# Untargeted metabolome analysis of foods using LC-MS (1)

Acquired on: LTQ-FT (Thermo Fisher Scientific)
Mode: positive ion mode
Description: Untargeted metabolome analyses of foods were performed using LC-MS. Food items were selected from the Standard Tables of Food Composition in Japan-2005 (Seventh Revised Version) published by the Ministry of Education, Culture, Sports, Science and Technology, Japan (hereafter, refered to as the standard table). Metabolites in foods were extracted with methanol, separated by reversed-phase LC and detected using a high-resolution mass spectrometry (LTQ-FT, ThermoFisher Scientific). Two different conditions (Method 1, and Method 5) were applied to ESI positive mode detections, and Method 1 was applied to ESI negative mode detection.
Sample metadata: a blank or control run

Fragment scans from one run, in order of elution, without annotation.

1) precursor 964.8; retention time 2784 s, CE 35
mz_array: [656.4]
intensity_array: [1.00]

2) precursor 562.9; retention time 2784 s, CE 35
mz_array: [545.3,544.3,539.5,524.6,467.2,459.2,357.3,191.1]
intensity_array: [0.16,1.00,0.18,0.33,0.34,0.24,0.60,0.24]

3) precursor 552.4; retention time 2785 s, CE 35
mz_array: [535.4,534.1,516.7,509.1,507.1,490.9,490.2,333.2,314.4,248.4]
intensity_array: [1.00,0.28,0.11,0.48,0.13,0.27,0.32,0.09,0.17,0.09]

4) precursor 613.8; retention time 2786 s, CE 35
mz_array: [595.2,590.3,578.1,570.4,510.5,391.0,220.8]
intensity_array: [0.19,1.00,0.22,0.20,0.13,0.13,0.09]

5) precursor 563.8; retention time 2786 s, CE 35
mz_array: [564.0,541.3,527.6,522.6,516.7,371.1,313.2,291.0,255.0,211.4]
intensity_array: [0.74,0.79,0.40,0.61,0.93,0.63,1.00,0.47,0.42,0.72]

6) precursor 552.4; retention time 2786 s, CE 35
mz_array: [540.4,535.4,524.8,478.6,424.6]
intensity_array: [0.96,0.99,0.73,1.00,0.58]

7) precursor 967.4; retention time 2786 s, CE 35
mz_array: [380.2,318.4]
intensity_array: [0.69,1.00]

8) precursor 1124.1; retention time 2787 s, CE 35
mz_array: [1124.1,397.9]
intensity_array: [0.96,1.00]

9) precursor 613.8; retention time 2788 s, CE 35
mz_array: [595.2,592.6,534.4,510.5,399.0,359.3,240.0,166.1]
intensity_array: [0.45,1.00,0.33,0.65,0.37,0.34,0.28,0.25]

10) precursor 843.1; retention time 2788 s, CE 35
mz_array: [732.9]
intensity_array: [1.00]

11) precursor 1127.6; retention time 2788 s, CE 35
mz_array: [486.5]
intensity_array: [1.00]

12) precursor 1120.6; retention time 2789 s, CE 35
mz_array: [1044.0,1026.2,990.1,871.3]
intensity_array: [0.69,0.42,1.00,0.47]
